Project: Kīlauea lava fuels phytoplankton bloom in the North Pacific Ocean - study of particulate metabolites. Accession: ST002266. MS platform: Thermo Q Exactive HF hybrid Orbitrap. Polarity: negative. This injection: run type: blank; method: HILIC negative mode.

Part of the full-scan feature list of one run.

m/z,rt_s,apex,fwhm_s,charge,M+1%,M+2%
227.7730,307,1.3e5,16,-,-,-
426.8393,307,1.2e5,23,-,-,-
232.9247,307,2.1e5,23,-,-,-
173.9569,307,2.0e5,32,-,-,-
185.0032,308,1.1e5,11,-,-,-
124.9905,309,6.6e4,8,-,-,-
135.0290,309,5.8e4,8,-,-,-
348.8700,311,1.0e5,8,-,-,-
281.2489,312,8.5e4,8,-,-,-
117.0911,312,6.5e4,15,-,-,-
238.1089,312,6.3e4,9,-,-,-
203.8687,312,5.8e4,9,-,-,-
194.9396,313,1.6e5,61,-,-,-
60.9672,314,2.6e5,5,-,-,-
129.0911,314,7.9e4,12,-,-,-
107.0492,314,6.2e4,7,-,-,-
148.1125,317,5.8e4,23,-,-,-
60.8699,318,3.0e5,7,-,-,-
251.0322,318,1.8e5,8,-,-,-
60.9742,318,1.1e5,25,-,-,-
228.0700,320,8.4e4,8,-,-,-
428.8374,322,9.1e4,26,-,-,-
159.8862,322,7.1e4,13,-,-,-
250.8921,322,3.3e5,8,-,-,-
115.9197,322,1.4e5,9,-,-,-
161.9130,323,3.2e5,10,-,-,-
348.8697,323,6.9e4,10,-,-,-
243.8995,324,2.8e5,10,-,-,-
223.8724,324,8.5e4,11,-,-,-
245.8950,325,1.2e5,11,-,-,-
281.2491,325,9.3e4,8,-,-,-
250.1451,325,7.1e4,16,-,-,-
62.9842,326,1.9e5,11,-,-,-
60.9474,326,1.7e5,23,-,-,-
221.8746,326,1.4e5,10,-,-,-
92.0494,326,1.1e5,12,-,-,-
267.8226,326,6.7e4,7,-,-,-
107.0352,327,2.6e5,14,-,-,-
61.0272,327,1.7e5,8,-,-,-
212.8725,327,7.7e4,21,-,-,-
107.0492,327,6.1e4,14,-,-,-
109.0397,328,1.7e5,14,-,-,-
91.0290,328,1.1e5,5,-,-,-
338.9100,328,9.1e4,46,-,-,-
212.0168,328,6.3e4,9,-,-,-
313.9315,329,1.6e5,8,-,-,-
210.0593,330,2.3e5,28,-,-,-
280.2650,330,1.4e5,50,-,-,-
115.0391,330,9.0e4,11,-,-,-
211.2817,330,6.8e4,28,-,-,-
79.9562,334,7.9e4,7,-,-,-
118.9258,335,1.0e5,24,-,-,-
426.8392,336,1.3e5,29,-,-,-
61.0034,336,1.2e5,4,-,-,-
473.2830,336,9.7e4,19,-,-,-
60.8694,337,2.9e5,7,-,-,-
206.1629,337,9.0e4,22,-,-,-
325.1849,337,8.8e4,9,-,-,-
117.0911,337,7.8e4,16,-,-,-
238.1281,338,2.3e5,105,-,-,-
195.9055,338,2.3e5,140,-,-,-
156.9433,338,1.4e5,20,-,-,-
196.9036,338,6.7e4,11,-,-,-
214.0805,339,3.1e5,32,-,-,-
60.9566,339,2.2e5,29,-,-,-
61.0097,339,9.4e4,8,-,-,-
63.9996,339,7.7e4,7,-,-,-
115.0391,340,1.0e5,5,-,-,-
293.1766,342,1.7e5,79,-,-,-
82.9530,342,8.9e4,29,-,-,-
336.3280,343,1.7e5,91,-,-,-
178.0806,344,2.4e5,19,-,-,-
201.0692,344,1.0e5,17,-,-,-
390.1761,345,3.0e5,22,-,-,-
250.1453,346,9.8e4,11,-,-,-
428.8371,346,7.0e4,5,-,-,-
61.0270,347,2.2e5,56,-,-,-
60.9667,347,2.2e5,28,-,-,-
99.9247,347,1.6e5,43,-,-,-
265.1484,347,1.1e5,22,-,-,-
281.2491,347,9.0e4,13,-,-,-
313.9317,347,8.4e4,6,-,-,-
228.0701,347,8.2e4,28,-,-,-
124.9904,347,8.1e4,15,-,-,-
148.1124,347,6.9e4,21,-,-,-
117.9277,348,2.8e5,35,-,-,-
368.1318,348,1.1e5,22,-,-,-
103.9979,348,7.8e4,19,-,-,-
61.0273,349,2.0e5,16,-,-,-
129.0911,350,7.9e4,13,-,-,-
136.1024,350,6.2e4,11,-,-,-
60.9572,351,1.8e5,16,-,-,-
391.1804,351,9.4e4,27,-,-,-
234.8722,351,6.9e4,4,-,-,-
60.9672,352,3.3e5,8,-,-,-
220.9980,352,1.9e5,21,-,-,-
238.1088,352,1.1e5,52,-,-,-
199.1700,354,1.2e5,12,-,-,-
196.9032,355,7.2e4,7,-,-,-
61.0020,356,2.4e5,10,-,-,-
60.9474,356,1.5e5,10,-,-,-
227.7677,356,1.2e5,18,-,-,-
281.2490,356,8.5e4,19,-,-,-
226.1085,356,8.5e4,31,-,-,-
61.0359,357,1.5e5,12,-,-,-
112.9846,357,9.2e4,22,-,-,-
211.2818,357,8.6e4,19,-,-,-
61.0046,359,1.1e5,7,-,-,-
60.9778,359,1.1e5,13,-,-,-
428.8375,359,9.1e4,8,-,-,-
311.1690,359,8.0e4,7,-,-,-
124.9905,360,8.6e4,22,-,-,-
98.0237,360,7.7e4,12,-,-,-
137.0266,361,8.1e4,24,-,-,-
61.1146,362,3.2e5,7,-,-,-
60.9752,363,9.8e4,32,-,-,-
96.9838,363,8.5e4,15,-,-,-
115.0391,363,7.1e4,6,-,-,-
250.1452,365,8.5e4,15,-,-,-
61.0270,365,2.0e5,22,-,-,-
61.0095,365,1.2e5,35,-,-,-
135.0290,365,8.5e4,27,-,-,-
194.9396,367,1.9e5,93,-,-,-
109.0397,367,1.6e5,7,-,-,-
60.9578,367,1.1e5,7,-,-,-
348.8704,367,7.3e4,7,-,-,-
211.2818,368,6.2e4,9,-,-,-
135.9442,369,2.3e5,231,-,-,-
192.9111,369,8.9e4,11,-,-,-
61.0037,369,8.4e4,6,-,-,-
325.1851,370,8.8e4,12,-,-,-
366.0358,371,1.4e5,25,-,-,-
346.8724,371,1.1e5,38,-,-,-
172.1213,371,1.1e5,23,-,-,-
227.7707,372,1.4e5,42,-,-,-
237.8715,372,7.9e4,7,-,-,-
117.9277,373,2.9e5,90,-,-,-
212.1317,373,5.3e4,11,-,-,-
214.0810,374,2.7e5,36,-,-,-
206.0466,374,1.8e5,13,-,-,-
112.9845,374,5.8e4,9,-,-,-
115.0391,374,5.7e4,7,-,-,-
157.0502,375,6.0e4,11,-,-,-
215.0922,375,5.7e4,6,-,-,-
82.0399,376,7.7e4,10,-,-,-
151.0393,376,6.2e4,17,-,-,-
60.9672,377,3.1e5,10,-,-,-
311.1694,377,1.1e5,9,-,-,-
473.2836,378,9.9e4,46,-,-,-
107.0491,379,7.4e4,24,-,-,-
60.9572,379,1.7e5,7,-,-,-
107.0352,381,2.5e5,5,-,-,-
109.0397,381,1.8e5,9,-,-,-
72.9919,382,1.4e5,183,-,-,-
228.0702,382,9.6e4,13,-,-,-
184.0069,383,4.8e4,7,-,-,-
426.8396,384,1.0e5,7,-,-,-
95.9831,385,2.5e5,21,-,-,-
118.9259,385,1.0e5,30,-,-,-
325.1849,385,8.4e4,9,-,-,-
140.0708,385,7.5e4,7,-,-,-
338.9100,385,6.5e4,16,-,-,-
164.0347,386,1.3e5,63,-,-,-
129.0912,386,9.0e4,29,-,-,-
328.9062,386,6.0e4,7,-,-,-
79.9562,387,1.4e5,17,-,-,-
362.0023,387,7.0e4,11,-,-,-
134.9722,388,4.9e4,11,-,-,-
84.0079,389,1.1e5,13,-,-,-
63.9996,389,8.2e4,22,-,-,-
233.1544,389,6.7e4,8,-,-,-
61.0032,390,1.7e5,19,-,-,-
60.9742,391,1.0e5,21,-,-,-
226.1086,391,7.5e4,25,-,-,-
87.0077,391,7.3e4,15,-,-,-
211.2817,392,7.2e4,4,-,-,-
107.0352,394,1.1e5,10,-,-,-
170.0816,394,6.4e4,9,-,-,-
82.9530,395,5.7e4,9,-,-,-
101.0233,396,5.8e4,9,-,-,-
265.1485,397,9.2e4,46,-,-,-
292.8920,398,1.9e5,81,-,-,-
348.8700,398,7.6e4,5,-,-,-
152.0346,399,1.2e5,34,-,-,-
102.0550,399,1.1e5,83,-,-,-
136.9359,399,6.5e4,15,-,-,-
115.0390,400,8.8e4,22,-,-,-
118.9259,400,7.3e4,20,-,-,-
242.8733,400,6.3e4,6,-,-,-
428.8374,401,1.2e5,16,-,-,-
313.9314,401,6.7e4,12,-,-,-
61.0095,402,8.6e4,20,-,-,-
196.9030,403,7.6e4,21,-,-,-
228.0703,404,8.6e4,15,-,-,-
338.9097,404,7.5e4,7,-,-,-
61.0272,405,1.9e5,17,-,-,-
96.9590,405,1.9e5,8,-,-,-
92.0495,405,1.2e5,43,-,-,-
132.0558,406,2.5e5,7,-,-,-
121.0509,406,1.4e5,6,-,-,-
348.8699,406,9.9e4,8,-,-,-
171.0664,406,8.8e4,9,-,-,-
87.0076,406,7.3e4,17,-,-,-
60.9671,407,2.5e5,21,-,-,-
140.0707,407,8.3e4,7,-,-,-
92.0243,408,1.4e5,5,-,-,-
91.0290,408,1.4e5,7,-,-,-
82.0399,408,1.2e5,6,-,-,-
83.0239,408,2.7e5,10,-,-,-
109.0397,408,1.9e5,12,-,-,-
74.9926,408,1.5e5,16,-,-,-
123.0554,408,6.6e4,9,-,-,-
61.0016,409,3.2e5,7,-,-,-
272.8838,409,1.7e5,89,-,-,-
240.0225,409,7.8e4,7,-,-,-
311.1694,409,7.2e4,8,-,-,-
160.0608,411,1.1e5,15,-,-,-
127.8964,411,5.6e4,8,-,-,-
96.9590,412,2.6e5,18,-,-,-
227.7730,413,1.2e5,10,-,-,-
63.9996,413,8.3e4,12,-,-,-
60.9766,413,7.8e4,9,-,-,-
236.8709,413,7.1e4,7,-,-,-
428.8374,415,8.3e4,37,-,-,-
250.1452,415,7.8e4,9,-,-,-
211.2818,416,7.2e4,8,-,-,-
426.8392,417,1.0e5,42,-,-,-
103.9978,417,8.7e4,13,-,-,-
473.2834,417,8.7e4,22,-,-,-
199.1700,417,7.7e4,15,-,-,-
167.0535,417,6.7e4,16,-,-,-
325.1846,418,7.1e4,9,-,-,-
60.9739,419,1.2e5,21,-,-,-
61.1146,420,2.6e5,6,-,-,-
355.0987,421,1.2e5,92,-,-,-
165.0399,421,6.1e4,9,-,-,-
362.0023,421,5.5e4,10,-,-,-
214.8325,422,5.5e4,13,-,-,-
168.0495,422,2.5e5,193,-,-,-
227.7715,422,1.2e5,20,-,-,-
233.1547,422,9.5e4,30,-,-,-
107.0492,422,8.8e4,8,-,-,-
268.0717,422,7.7e4,11,-,-,-
60.9671,423,2.8e5,22,-,-,-
130.0864,423,1.2e5,12,-,-,-
61.0091,423,1.1e5,20,-,-,-
192.9110,423,8.7e4,15,-,-,-
136.9359,423,8.4e4,26,-,-,-
118.9259,423,8.1e4,15,-,-,-
156.0658,423,5.5e4,5,-,-,-
411.0904,424,1.4e5,118,-,-,-
238.1088,424,8.4e4,44,-,-,-
61.0268,425,1.9e5,34,-,-,-
134.9722,425,9.0e4,15,-,-,-
117.0547,425,5.9e4,11,-,-,-
338.9100,426,1.0e5,37,-,-,-
132.0557,427,1.9e5,9,-,-,-
60.9475,427,1.7e5,10,-,-,-
237.8714,427,1.3e5,119,-,-,-
226.1086,427,8.8e4,19,-,-,-
140.0708,427,6.2e4,6,-,-,-
60.9571,428,1.7e5,10,-,-,-
83.0239,430,2.5e5,6,-,-,-
377.1429,430,1.8e5,35,-,-,-
109.0397,430,1.8e5,15,-,-,-
137.9397,431,1.1e5,59,-,-,-
61.0097,431,1.1e5,12,-,-,-
60.9741,431,1.1e5,14,-,-,-
60.9794,431,9.1e4,7,-,-,-
169.0976,432,2.9e5,141,-,-,-
343.0640,432,8.2e4,13,-,-,-
562.8748,433,2.4e5,6,-,-,-
77.9685,433,1.7e5,27,-,-,-
124.9904,433,1.1e5,38,-,-,-
151.0393,433,6.3e4,7,-,-,-
305.9945,433,5.4e4,8,-,-,-
101.0233,434,6.9e4,34,-,-,-
61.0042,435,1.4e5,47,-,-,-
103.9979,435,1.1e5,25,-,-,-
328.9060,435,9.1e4,10,-,-,-
82.9530,435,7.0e4,7,-,-,-
265.1485,435,1.0e5,24,-,-,-
174.9616,435,7.0e4,6,-,-,-
238.8701,436,1.2e5,83,-,-,-
60.9757,436,1.0e5,19,-,-,-
240.8709,437,1.7e5,62,-,-,-
165.0399,437,8.0e4,20,-,-,-
146.0240,437,5.6e4,7,-,-,-
473.2835,438,9.0e4,17,-,-,-
280.2651,438,8.6e4,15,-,-,-
313.9316,438,8.4e4,28,-,-,-
212.8343,439,7.7e4,6,-,-,-
118.9259,442,9.7e4,10,-,-,-
228.0703,442,8.1e4,9,-,-,-
215.1287,443,9.3e4,17,-,-,-
210.9317,443,7.0e4,9,-,-,-
127.8963,443,6.8e4,6,-,-,-
227.2014,444,1.1e5,64,-,-,-
64.9787,444,8.9e4,9,-,-,-
227.7713,445,1.2e5,6,-,-,-
167.0535,445,6.5e4,7,-,-,-
61.1146,446,3.2e5,8,-,-,-
60.9736,446,1.0e5,6,-,-,-
115.0391,447,8.5e4,51,-,-,-
194.8682,447,6.8e4,10,-,-,-
256.0863,448,1.7e5,47,-,-,-
161.0449,448,1.2e5,24,-,-,-
130.0864,448,8.3e4,10,-,-,-
129.0548,448,5.3e4,6,-,-,-
238.1087,449,1.0e5,6,-,-,-
233.1546,449,9.5e4,6,-,-,-
109.0397,449,8.8e4,7,-,-,-
129.0911,449,7.1e4,27,-,-,-
119.0340,450,1.4e5,13,-,-,-
92.0494,450,1.1e5,50,-,-,-
233.9244,450,8.4e4,8,-,-,-
240.0224,451,8.3e4,19,-,-,-
84.0079,452,1.4e5,51,-,-,-
82.9530,452,7.3e4,19,-,-,-
250.1451,452,6.7e4,17,-,-,-
136.9358,452,6.3e4,8,-,-,-
157.0151,453,2.3e5,32,-,-,-
227.7680,453,1.5e5,25,-,-,-
310.9026,453,1.5e5,72,-,-,-
151.0394,453,8.3e4,8,-,-,-
131.0835,454,3.1e5,13,-,-,-
140.0708,454,1.0e5,21,-,-,-
214.8326,454,1.0e5,11,-,-,-
199.1699,454,9.4e4,37,-,-,-
141.0007,455,1.7e5,32,-,-,-
78.9657,455,1.4e5,159,-,-,-
338.9102,455,9.3e4,20,-,-,-
101.0233,456,7.6e4,5,-,-,-
125.8990,457,1.6e5,30,-,-,-
283.6296,457,9.1e4,166,-,-,-
60.9567,458,2.1e5,31,-,-,-
148.1124,458,8.7e4,7,-,-,-
98.0236,458,8.3e4,30,-,-,-
61.0271,459,2.3e5,20,-,-,-
214.0804,460,3.2e5,94,-,-,-
128.9930,460,2.4e5,19,-,-,-
108.9865,460,1.7e5,10,-,-,-
339.1237,460,1.4e5,27,-,-,-
127.8963,460,6.3e4,11,-,-,-
125.9938,460,1.0e5,14,-,-,-
79.9562,461,2.4e5,25,-,-,-
300.9638,461,1.4e5,9,-,-,-
96.9838,461,1.0e5,148,-,-,-
338.0865,461,9.9e4,17,-,-,-
129.0014,461,9.2e4,20,-,-,-
236.8707,461,7.6e4,9,-,-,-
150.0165,462,1.5e5,7,-,-,-
61.0359,463,1.9e5,33,-,-,-
107.9331,463,1.1e5,56,-,-,-
228.9156,463,7.1e4,18,-,-,-
242.8734,464,9.7e4,7,-,-,-
60.9569,465,2.1e5,12,-,-,-
165.0399,465,1.2e5,37,-,-,-
234.8722,465,1.1e5,82,-,-,-
188.0924,466,7.7e4,6,-,-,-
171.1384,466,7.4e4,13,-,-,-
325.0283,467,1.4e5,19,-,-,-
362.1515,467,7.2e4,6,-,-,-
118.9259,468,8.6e4,12,-,-,-
161.0449,469,8.1e4,10,-,-,-
212.8723,471,5.6e4,7,-,-,-
61.0169,472,3.0e5,11,-,-,-
61.0270,472,1.8e5,9,-,-,-
236.8707,472,8.3e4,5,-,-,-
87.0076,472,7.1e4,15,-,-,-
60.9672,473,2.4e5,10,-,-,-
328.9063,473,1.1e5,73,-,-,-
144.0293,474,5.4e4,10,-,-,-
107.0492,474,6.5e4,9,-,-,-
366.0359,474,6.3e4,6,-,-,-
355.0987,476,8.4e4,12,-,-,-
214.8328,477,8.8e4,12,-,-,-
150.0165,477,8.6e4,9,-,-,-
171.1385,478,8.5e4,6,-,-,-
379.9791,478,5.8e4,7,-,-,-
227.7685,479,1.4e5,41,-,-,-
411.0905,479,1.0e5,30,-,-,-
129.0377,480,3.2e5,10,-,-,-
206.1013,481,9.4e4,11,-,-,-
137.9397,481,9.1e4,11,-,-,-
305.9947,481,8.3e4,15,-,-,-
127.8963,481,7.5e4,42,-,-,-
240.0224,482,9.7e4,13,-,-,-
146.0240,482,5.9e4,7,-,-,-
154.0866,483,6.8e4,20,-,-,-
174.9615,483,4.8e4,7,-,-,-
134.9722,484,6.5e4,13,-,-,-
313.9315,484,6.4e4,9,-,-,-
233.1547,485,1.0e5,24,-,-,-
428.8372,485,5.2e4,13,-,-,-
161.0449,486,8.3e4,6,-,-,-
159.0656,486,5.8e4,8,-,-,-
164.0347,486,2.0e5,56,-,-,-
426.8392,486,8.1e4,13,-,-,-
101.0233,486,7.9e4,6,-,-,-
